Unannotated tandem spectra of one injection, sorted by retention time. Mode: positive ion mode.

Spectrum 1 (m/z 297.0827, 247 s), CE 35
73.047 96
91.057 100
146.094 8
225.043 15
234.173 7
259.745 7
265.020 21
266.999 27
281.051 53
283.030 97

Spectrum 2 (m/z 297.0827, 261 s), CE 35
73.047 93
83.985 6
91.057 100
102.024 6
225.043 21
265.020 22
266.999 26
281.051 44
283.030 83

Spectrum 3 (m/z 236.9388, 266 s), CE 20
48.062 19
55.934 27
56.968 15
118.161 16
169.932 50
179.106 19
213.922 100

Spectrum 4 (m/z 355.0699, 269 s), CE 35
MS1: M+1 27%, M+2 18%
73.047 94
74.046 16
74.050 10
91.057 100
92.057 18
92.060 10
269.978 5
285.009 12
286.010 24
287.007 6

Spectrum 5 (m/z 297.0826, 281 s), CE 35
73.047 83
91.057 99
146.975 6
224.080 6
225.043 22
265.020 19
266.999 27
281.051 55
283.030 100

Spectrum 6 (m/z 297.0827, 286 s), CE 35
73.047 91
75.026 5
91.057 95
115.028 5
127.062 5
225.042 16
265.019 19
266.999 26
281.051 43
283.030 100

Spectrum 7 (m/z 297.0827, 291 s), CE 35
69.891 6
73.047 88
86.979 7
91.057 94
197.193 7
225.043 19
265.019 14
266.999 18
281.051 35
283.030 100

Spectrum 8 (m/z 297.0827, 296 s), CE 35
50.033 6
73.047 89
91.057 99
104.854 6
225.043 24
265.020 16
266.999 22
281.051 61
283.030 100
295.065 6

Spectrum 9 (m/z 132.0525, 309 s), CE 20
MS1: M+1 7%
72.937 13
86.060 2
86.096 4
90.947 6
104.057 100
113.963 10
132.052 4

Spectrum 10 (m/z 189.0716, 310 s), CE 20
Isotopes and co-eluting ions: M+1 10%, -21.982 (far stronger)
43.018 17
57.921 16
60.069 15
121.973 44
189.071 100

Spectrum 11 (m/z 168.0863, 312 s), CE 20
105.061 2
121.084 16
122.087 100
133.056 3

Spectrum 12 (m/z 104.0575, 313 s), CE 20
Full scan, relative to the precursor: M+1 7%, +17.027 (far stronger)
77.038 1
78.042 2
95.049 4
96.052 7
104.057 100

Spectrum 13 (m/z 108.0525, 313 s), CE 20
79.054 100
108.052 13

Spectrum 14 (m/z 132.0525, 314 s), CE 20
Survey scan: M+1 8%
72.937 4
104.057 100
113.963 3
132.052 3

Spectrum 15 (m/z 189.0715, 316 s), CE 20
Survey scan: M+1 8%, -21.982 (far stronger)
55.920 9
70.996 8
89.889 9
111.993 10
116.966 13
121.972 16
189.071 100

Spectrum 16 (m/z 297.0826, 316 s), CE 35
67.098 5
73.047 100
91.057 89
225.043 19
229.001 6
265.020 23
266.999 26
268.820 6
281.051 54
283.030 89

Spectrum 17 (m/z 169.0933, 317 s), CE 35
45.043 8
73.093 9
79.054 10
89.946 9
100.942 8
120.917 8
121.084 100
122.087 17
123.091 53

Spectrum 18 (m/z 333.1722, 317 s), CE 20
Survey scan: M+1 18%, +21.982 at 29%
121.084 35
167.089 100
168.093 3

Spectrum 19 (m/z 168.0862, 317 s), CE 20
121.084 16
122.087 100
133.056 4

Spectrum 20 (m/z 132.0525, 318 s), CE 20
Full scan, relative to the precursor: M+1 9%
72.937 4
104.057 100
113.963 4
132.052 3

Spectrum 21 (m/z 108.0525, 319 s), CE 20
79.054 100
108.052 13

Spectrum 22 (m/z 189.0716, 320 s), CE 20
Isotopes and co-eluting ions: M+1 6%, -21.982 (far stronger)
64.045 18
66.027 15
103.109 16
105.079 16
116.966 20
121.972 43
135.909 16
143.138 19
172.186 16
189.071 100

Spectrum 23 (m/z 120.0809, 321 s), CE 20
77.014 4
93.070 8
103.054 17
120.080 100

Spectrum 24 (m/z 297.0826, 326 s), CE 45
73.047 89
91.057 100
93.054 8
130.938 6
265.019 8
266.999 28
268.997 10
281.051 12
283.030 54
285.027 13

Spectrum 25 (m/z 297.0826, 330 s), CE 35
73.047 79
91.057 100
101.123 5
225.043 28
227.023 5
265.020 23
266.999 23
281.051 52
283.030 90
284.031 9

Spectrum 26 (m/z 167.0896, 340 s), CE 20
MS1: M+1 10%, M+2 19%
84.959 17
121.084 100
132.052 3
149.045 4
167.089 2

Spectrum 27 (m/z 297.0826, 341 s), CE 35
47.915 6
73.047 100
91.057 87
172.939 6
225.043 24
227.022 7
265.019 25
266.999 26
281.051 58
283.030 98

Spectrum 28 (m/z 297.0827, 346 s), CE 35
60.924 5
73.047 90
91.057 82
219.775 5
225.042 23
250.241 6
265.019 16
266.999 29
281.050 50
283.030 100

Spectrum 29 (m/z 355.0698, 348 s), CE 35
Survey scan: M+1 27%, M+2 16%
73.047 95
74.046 16
74.050 10
91.057 100
92.057 17
92.060 10
93.054 6
285.009 11
286.010 22
287.007 6

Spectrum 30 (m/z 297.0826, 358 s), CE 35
50.046 6
72.954 5
73.047 86
91.057 91
225.043 28
227.022 6
265.020 26
266.999 32
281.051 56
283.030 100

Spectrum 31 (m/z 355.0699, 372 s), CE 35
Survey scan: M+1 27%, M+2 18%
73.047 88
74.046 13
74.050 8
91.057 100
92.057 18
92.060 11
93.054 6
285.009 11
286.010 21
287.007 7

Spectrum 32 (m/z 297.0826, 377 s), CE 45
73.047 80
75.043 8
91.057 100
93.054 10
265.019 14
266.999 31
268.997 11
281.051 12
283.030 46
285.027 8

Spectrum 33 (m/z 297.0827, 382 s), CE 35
73.047 88
91.057 92
93.036 6
165.914 5
225.043 24
265.019 18
266.998 22
281.051 52
283.030 100
284.030 5

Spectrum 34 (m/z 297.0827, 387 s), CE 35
73.047 95
91.057 100
105.077 5
123.117 5
186.946 5
225.043 24
265.019 25
266.999 26
281.051 54
283.030 99

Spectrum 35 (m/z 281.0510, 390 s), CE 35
104.696 26
149.590 31
149.598 79
149.607 99
149.617 100
149.627 67
149.635 30
149.645 26
149.654 25
149.662 26

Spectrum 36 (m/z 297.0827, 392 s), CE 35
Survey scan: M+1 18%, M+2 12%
73.047 81
75.026 6
91.057 93
225.043 28
265.019 33
265.034 6
266.999 28
281.051 63
283.030 100
284.031 6

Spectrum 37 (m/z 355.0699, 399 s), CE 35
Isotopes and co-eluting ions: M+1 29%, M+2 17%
73.047 85
74.046 13
74.050 9
91.057 100
92.057 16
92.060 10
269.978 5
285.009 12
286.010 22
287.007 7

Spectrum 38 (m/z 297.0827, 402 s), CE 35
73.047 80
91.057 91
98.037 5
124.963 5
225.043 19
265.019 19
266.999 26
281.051 57
283.030 100
284.031 7

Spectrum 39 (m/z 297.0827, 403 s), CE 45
73.047 79
75.043 5
91.057 100
225.043 6
265.019 10
266.999 35
268.996 9
281.052 7
283.030 47
285.028 9

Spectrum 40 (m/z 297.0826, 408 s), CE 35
69.070 5
73.047 85
75.026 5
91.057 95
225.043 27
243.304 5
265.019 21
266.999 29
281.051 51
283.030 100

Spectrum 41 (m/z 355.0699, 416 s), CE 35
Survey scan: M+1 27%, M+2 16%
73.047 100
74.046 13
74.050 10
91.057 96
92.057 14
92.060 9
93.054 5
285.009 9
286.010 24
287.007 6

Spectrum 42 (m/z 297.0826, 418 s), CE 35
73.047 75
91.057 100
127.917 4
222.966 5
225.043 20
265.020 20
266.999 26
281.051 51
283.030 86

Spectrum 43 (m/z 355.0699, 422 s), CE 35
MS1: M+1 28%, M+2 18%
73.047 98
74.046 16
74.050 9
91.057 100
92.057 20
92.060 11
93.054 5
285.009 12
286.010 25
287.007 5

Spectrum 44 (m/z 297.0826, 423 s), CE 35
69.070 8
73.047 89
91.057 95
105.006 5
225.043 22
226.040 6
265.019 29
266.999 26
281.051 61
283.030 100

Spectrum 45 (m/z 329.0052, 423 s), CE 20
98.984 89
121.084 10
133.084 6
167.089 57
174.992 20
176.989 9
179.089 21
265.126 17
293.121 34
311.131 100

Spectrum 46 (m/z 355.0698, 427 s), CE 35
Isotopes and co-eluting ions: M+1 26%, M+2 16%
73.047 92
74.046 15
74.050 9
91.057 100
92.057 18
92.060 10
269.978 5
285.009 11
286.010 24
287.007 6

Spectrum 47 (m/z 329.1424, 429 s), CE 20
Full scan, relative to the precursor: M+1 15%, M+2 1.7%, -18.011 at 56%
98.984 53
121.084 7
152.958 6
167.089 36
168.093 38
179.090 7
180.093 16
266.129 16
294.125 32
312.135 100

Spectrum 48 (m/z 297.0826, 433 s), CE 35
73.047 98
91.057 100
93.036 6
147.960 5
225.043 25
265.020 22
266.999 26
281.051 50
283.030 94
284.031 6

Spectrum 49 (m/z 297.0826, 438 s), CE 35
57.070 5
73.047 100
91.057 99
97.010 4
152.030 4
225.043 27
265.020 20
266.999 26
281.051 55
283.030 93

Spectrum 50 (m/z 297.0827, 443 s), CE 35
58.020 5
73.047 77
91.057 95
148.884 5
225.043 21
240.982 5
265.019 24
266.999 29
281.051 55
283.030 100

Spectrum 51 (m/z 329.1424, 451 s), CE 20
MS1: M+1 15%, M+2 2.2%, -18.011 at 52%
98.984 28
121.084 10
134.087 6
167.089 30
168.093 32
179.090 7
180.093 11
266.130 16
294.125 44
312.135 100

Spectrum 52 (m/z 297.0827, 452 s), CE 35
55.083 5
73.047 97
75.026 6
91.057 96
163.207 5
225.043 23
265.019 21
266.999 30
281.051 60
283.030 100

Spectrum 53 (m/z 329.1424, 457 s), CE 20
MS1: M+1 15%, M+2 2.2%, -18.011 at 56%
98.984 24
121.084 12
167.089 25
168.093 24
174.992 5
179.089 7
180.093 11
266.129 16
294.125 34
312.135 100

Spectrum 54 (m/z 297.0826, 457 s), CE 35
70.927 5
73.047 89
91.057 87
225.042 20
265.020 18
266.999 20
280.896 5
281.051 57
283.030 100

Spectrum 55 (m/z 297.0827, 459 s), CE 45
73.047 97
91.057 100
93.054 8
225.043 10
265.019 11
266.999 27
268.996 9
281.050 14
283.030 50
285.028 12

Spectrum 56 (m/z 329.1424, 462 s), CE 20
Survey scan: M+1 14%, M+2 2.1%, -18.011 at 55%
98.984 40
122.087 6
134.087 6
167.089 31
168.093 34
176.989 8
180.093 9
266.129 16
294.124 44
312.135 100

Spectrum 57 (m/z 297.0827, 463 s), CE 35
57.070 5
73.047 90
90.974 5
91.057 98
105.009 5
225.043 19
265.019 25
266.999 26
281.050 43
283.030 100

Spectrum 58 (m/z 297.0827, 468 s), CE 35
57.070 6
73.047 87
91.057 100
101.863 6
127.035 5
225.043 24
265.020 21
266.999 29
281.051 59
283.030 89

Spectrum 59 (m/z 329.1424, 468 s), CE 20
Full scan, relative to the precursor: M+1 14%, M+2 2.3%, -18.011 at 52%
98.984 65
122.087 9
147.853 10
167.089 27
168.093 45
179.089 13
180.093 10
266.129 19
294.125 47
312.135 100

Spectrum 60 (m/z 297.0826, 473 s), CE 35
50.053 5
73.047 88
74.044 5
91.057 97
225.043 26
265.019 20
266.999 36
281.051 54
283.030 100

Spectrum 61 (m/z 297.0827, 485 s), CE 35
56.940 7
73.047 100
91.057 96
201.931 7
225.043 23
229.001 10
265.019 16
266.999 28
281.051 55
283.030 92

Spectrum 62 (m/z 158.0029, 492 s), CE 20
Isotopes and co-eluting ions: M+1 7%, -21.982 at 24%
55.934 14
78.997 24
96.961 13
97.007 19
106.992 100
111.968 71
114.971 13
116.966 9
125.002 45
139.982 13

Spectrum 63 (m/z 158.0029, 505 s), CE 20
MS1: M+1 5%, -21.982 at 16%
55.934 12
78.997 28
96.961 8
97.007 20
102.091 5
106.992 100
111.968 35
114.971 15
125.002 49
139.982 9

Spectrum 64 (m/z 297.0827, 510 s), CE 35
73.047 69
91.057 69
95.056 13
201.173 14
225.042 26
265.020 23
266.999 25
281.051 51
283.030 100
289.693 14

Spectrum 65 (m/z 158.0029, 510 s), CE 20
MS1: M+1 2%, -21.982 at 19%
55.934 11
78.997 21
96.961 7
97.007 20
106.992 100
111.968 20
114.971 15
116.966 4
125.002 41
139.982 5

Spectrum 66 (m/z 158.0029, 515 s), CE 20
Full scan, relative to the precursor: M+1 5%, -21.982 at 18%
55.934 11
78.997 25
95.085 5
96.961 8
97.007 20
106.992 100
111.968 15
114.971 10
125.002 42
139.982 6

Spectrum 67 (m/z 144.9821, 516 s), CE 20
62.929 10
75.026 5
85.028 4
99.044 5
103.955 28
104.008 20
116.966 5
121.966 53
122.019 100
131.961 3

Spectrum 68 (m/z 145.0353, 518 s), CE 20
62.929 9
75.026 4
85.028 3
99.044 6
103.955 26
104.008 20
116.966 6
121.966 51
122.019 100
131.962 3

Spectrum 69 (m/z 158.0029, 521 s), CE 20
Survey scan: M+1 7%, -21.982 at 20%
55.934 11
78.997 21
95.085 8
96.961 7
97.007 22
106.992 100
111.968 15
114.971 12
116.966 6
125.002 44

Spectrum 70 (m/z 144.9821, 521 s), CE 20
43.018 3
62.929 9
75.026 5
93.036 4
99.044 5
103.955 30
104.008 19
116.966 4
121.966 53
122.019 100

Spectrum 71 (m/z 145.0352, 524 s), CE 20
62.929 9
75.026 4
85.028 3
99.044 5
103.955 25
104.008 18
116.966 4
121.966 46
122.019 100
131.961 3

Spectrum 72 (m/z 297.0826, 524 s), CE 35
73.047 76
91.057 100
225.041 28
266.983 28
266.999 46
281.050 61
283.030 85
285.048 30

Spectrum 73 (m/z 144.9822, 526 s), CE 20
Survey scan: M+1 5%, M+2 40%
62.929 11
75.026 4
93.036 4
99.044 4
103.955 34
104.008 21
116.966 3
121.966 62
122.019 100
131.961 4

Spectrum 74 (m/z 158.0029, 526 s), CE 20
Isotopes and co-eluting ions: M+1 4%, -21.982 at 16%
55.934 10
78.997 23
96.961 7
97.007 19
106.992 100
111.968 12
113.059 5
114.971 9
116.966 5
125.002 52

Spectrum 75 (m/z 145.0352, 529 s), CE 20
43.018 3
62.929 12
75.026 3
93.036 3
99.044 3
103.955 37
104.008 20
121.966 63
122.019 100
131.961 5

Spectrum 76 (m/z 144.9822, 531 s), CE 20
62.929 11
75.026 4
93.036 3
99.044 4
103.955 34
104.008 19
116.966 2
121.966 65
122.019 100
131.961 4

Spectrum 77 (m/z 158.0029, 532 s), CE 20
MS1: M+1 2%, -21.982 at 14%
55.934 8
56.965 6
78.997 26
95.085 5
96.961 5
97.007 19
106.992 100
111.968 10
114.971 13
125.002 48

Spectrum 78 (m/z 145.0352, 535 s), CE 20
62.929 14
75.026 4
85.028 2
93.036 4
99.044 3
103.955 38
104.008 21
121.966 67
122.019 100
131.961 5

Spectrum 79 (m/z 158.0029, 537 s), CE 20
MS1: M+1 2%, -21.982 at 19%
55.934 8
78.997 24
96.961 6
97.007 21
106.992 100
111.968 6
114.971 10
116.966 7
125.002 45
139.982 5

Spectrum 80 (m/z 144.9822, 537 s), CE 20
62.929 12
75.026 3
93.036 3
99.044 4
103.955 41
104.008 21
121.966 63
122.019 100
131.961 5
144.982 2

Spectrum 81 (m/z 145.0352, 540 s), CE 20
62.929 15
75.026 3
81.070 2
93.036 4
99.044 2
103.955 40
104.008 20
121.966 72
122.019 100
131.961 5

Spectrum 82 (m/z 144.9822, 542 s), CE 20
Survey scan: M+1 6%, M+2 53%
43.018 3
62.929 12
75.026 4
93.036 3
99.044 3
103.955 38
104.008 18
121.966 75
122.019 100
131.962 4

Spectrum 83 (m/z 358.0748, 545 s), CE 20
224.007 50
225.015 13
232.067 14
248.062 78
250.078 36
282.068 25
295.071 55
296.079 25
313.081 100
358.075 21

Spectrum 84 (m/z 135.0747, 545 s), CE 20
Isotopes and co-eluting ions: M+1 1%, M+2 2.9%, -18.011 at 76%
45.024 4
59.067 100
62.059 14
88.066 72
106.076 24
117.064 33
135.074 6

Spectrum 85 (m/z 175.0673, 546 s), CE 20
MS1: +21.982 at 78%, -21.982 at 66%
73.028 28
73.950 12
87.044 33
94.965 20
95.046 11
98.984 29
107.861 14
112.976 34
133.926 13
175.067 100

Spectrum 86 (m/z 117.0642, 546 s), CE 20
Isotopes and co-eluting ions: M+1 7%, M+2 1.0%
42.033 2
58.028 5
59.067 100
72.071 5
88.066 72
117.064 7

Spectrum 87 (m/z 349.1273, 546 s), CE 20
197.049 100
215.060 12
259.093 2
284.128 4
286.076 7
304.087 5
311.111 2
329.121 16

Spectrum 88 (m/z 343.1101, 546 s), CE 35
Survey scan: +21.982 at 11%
146.039 7
164.049 6
173.021 12
191.032 77
209.042 100
227.053 16

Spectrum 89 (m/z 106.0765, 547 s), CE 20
45.024 4
59.067 100
62.059 23
88.066 9
106.076 32

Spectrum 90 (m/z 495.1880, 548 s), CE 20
343.110 100

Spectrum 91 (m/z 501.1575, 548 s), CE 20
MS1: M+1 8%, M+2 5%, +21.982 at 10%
259.093 6
286.076 12
304.086 23
322.096 3
331.069 8
349.079 84
349.114 5
350.080 3
367.090 100
368.090 5

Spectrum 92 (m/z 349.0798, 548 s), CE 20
197.049 100
215.060 13
284.128 4
286.076 7
304.087 4
329.122 17

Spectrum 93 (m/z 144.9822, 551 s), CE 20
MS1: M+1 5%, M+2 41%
62.929 15
75.026 5
93.036 4
99.044 3
103.955 47
104.008 20
121.966 84
122.019 100
131.961 5
144.982 3

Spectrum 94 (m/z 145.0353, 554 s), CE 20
62.929 19
75.026 4
81.070 2
93.036 3
99.044 3
103.955 51
104.008 20
121.966 97
122.019 100
131.961 6

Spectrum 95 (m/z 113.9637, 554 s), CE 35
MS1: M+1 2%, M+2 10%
42.034 11
58.998 5
62.024 7
71.029 100
72.937 17
73.047 25
80.034 19
82.014 7
90.947 8
91.057 22

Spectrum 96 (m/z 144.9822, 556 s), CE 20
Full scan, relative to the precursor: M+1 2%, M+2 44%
62.929 16
75.026 3
93.036 2
99.044 2
103.955 49
104.008 17
121.966 100
122.019 89
131.961 6
144.982 3

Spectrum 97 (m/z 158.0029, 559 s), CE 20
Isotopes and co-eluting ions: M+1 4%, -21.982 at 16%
55.934 8
56.965 8
78.997 24
96.961 6
97.007 23
106.992 100
111.039 9
114.971 12
125.002 48
139.982 6

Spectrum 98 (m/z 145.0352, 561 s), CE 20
62.929 18
75.026 3
93.036 3
97.007 2
99.044 2
103.955 54
104.008 19
121.966 100
122.019 99
131.961 7

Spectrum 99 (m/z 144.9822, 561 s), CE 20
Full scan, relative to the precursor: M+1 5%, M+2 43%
62.929 20
75.026 4
93.036 4
99.044 3
103.955 53
104.008 19
121.966 96
122.019 100
131.961 6
144.982 3

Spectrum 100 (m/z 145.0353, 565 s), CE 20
62.929 18
75.026 3
93.036 3
99.044 2
103.955 54
104.008 18
121.966 100
122.019 88
131.961 6

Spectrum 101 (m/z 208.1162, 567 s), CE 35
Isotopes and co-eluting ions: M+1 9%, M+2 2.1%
42.034 7
84.959 49
102.970 4
104.057 16
108.052 9
121.084 100
132.052 9
162.110 6

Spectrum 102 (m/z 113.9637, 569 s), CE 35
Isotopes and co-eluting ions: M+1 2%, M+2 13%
42.034 11
62.024 8
71.029 100
72.937 9
73.047 18
80.034 17
82.013 8
90.947 5
91.057 14
100.024 5

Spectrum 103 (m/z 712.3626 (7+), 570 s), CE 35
106.050 75
129.102 60
658.946 87
659.146 87
659.346 67
777.895 73
778.389 74
830.430 55
830.910 100
831.407 74

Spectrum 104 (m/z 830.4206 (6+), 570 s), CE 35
129.102 100
749.383 47
777.893 73
778.144 52
778.387 40
823.425 37
827.916 38
830.424 63
935.970 55
936.471 62

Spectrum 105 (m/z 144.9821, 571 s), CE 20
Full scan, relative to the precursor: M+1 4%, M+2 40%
62.929 17
75.026 4
81.014 2
93.036 4
103.955 57
104.008 17
121.966 100
122.019 96
131.961 6
144.982 4

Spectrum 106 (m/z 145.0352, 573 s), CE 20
62.929 19
75.026 3
81.014 2
93.036 3
103.955 54
104.008 15
121.966 100
122.019 80
131.961 6

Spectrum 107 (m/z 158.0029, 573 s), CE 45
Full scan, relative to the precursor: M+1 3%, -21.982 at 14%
41.038 5
43.018 5
55.934 11
56.965 10
60.986 11
72.937 6
78.997 76
97.007 100
106.992 6
125.002 5

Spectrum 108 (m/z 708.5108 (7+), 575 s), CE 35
129.102 46
774.017 62
788.225 98
788.423 92
788.625 100
810.842 54
811.241 48
887.962 100
888.463 92
902.357 56

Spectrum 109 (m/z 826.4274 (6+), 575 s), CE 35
129.102 40
826.428 100
887.961 86
888.463 79
888.965 40
902.356 41
920.075 40
967.519 39
985.278 67
985.529 42

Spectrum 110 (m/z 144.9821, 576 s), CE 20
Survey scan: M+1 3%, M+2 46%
62.929 18
75.026 3
81.014 3
93.036 3
103.955 55
104.008 12
121.966 100
122.019 64
131.961 6
144.982 4

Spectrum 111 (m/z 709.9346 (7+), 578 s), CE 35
106.049 50
129.102 44
655.546 55
655.746 100
655.947 82
656.147 41
773.895 49
774.146 47
830.904 71
831.406 58

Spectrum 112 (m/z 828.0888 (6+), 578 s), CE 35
129.102 94
773.645 47
773.896 73
774.146 56
826.430 58
828.089 62
830.904 100
831.405 76
935.972 55
936.474 54

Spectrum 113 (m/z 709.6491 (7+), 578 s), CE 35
106.049 51
129.102 47
655.545 77
655.746 100
655.946 76
773.645 44
773.895 50
826.429 40
830.902 73
831.404 62

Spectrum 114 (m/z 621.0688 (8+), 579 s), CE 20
618.817 19
618.943 44
619.068 43
619.193 47
619.317 30
694.643 45
694.786 96
694.928 89
695.071 100
695.215 52

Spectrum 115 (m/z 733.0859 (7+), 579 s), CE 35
106.050 79
129.102 48
677.351 58
677.552 68
774.148 36
778.886 41
822.401 46
830.904 100
831.406 91
831.907 44

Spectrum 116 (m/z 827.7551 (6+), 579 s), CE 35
129.102 100
773.897 64
774.146 55
774.398 48
825.087 35
830.904 67
831.405 85
831.907 37
936.474 53
936.976 35

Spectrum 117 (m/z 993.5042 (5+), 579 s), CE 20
110.366 1
110.389 3
110.411 2
110.433 2
110.455 1
149.619 1
972.502 1
990.109 1
990.510 1
993.512 100

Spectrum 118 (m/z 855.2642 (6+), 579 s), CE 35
129.102 100
830.904 71
831.406 78
841.089 52
843.091 47
843.255 37
846.092 39
846.427 79
935.973 56
936.473 47

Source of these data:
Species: Homo sapiens
Instrument: Thermo Orbitrap Fusion Lumos Tribrid
Treatment: untreated control
Material: CAR-T cells
Method: reversed-phase positive mode
Health: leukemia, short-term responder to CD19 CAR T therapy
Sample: outcome: Short term responders
Data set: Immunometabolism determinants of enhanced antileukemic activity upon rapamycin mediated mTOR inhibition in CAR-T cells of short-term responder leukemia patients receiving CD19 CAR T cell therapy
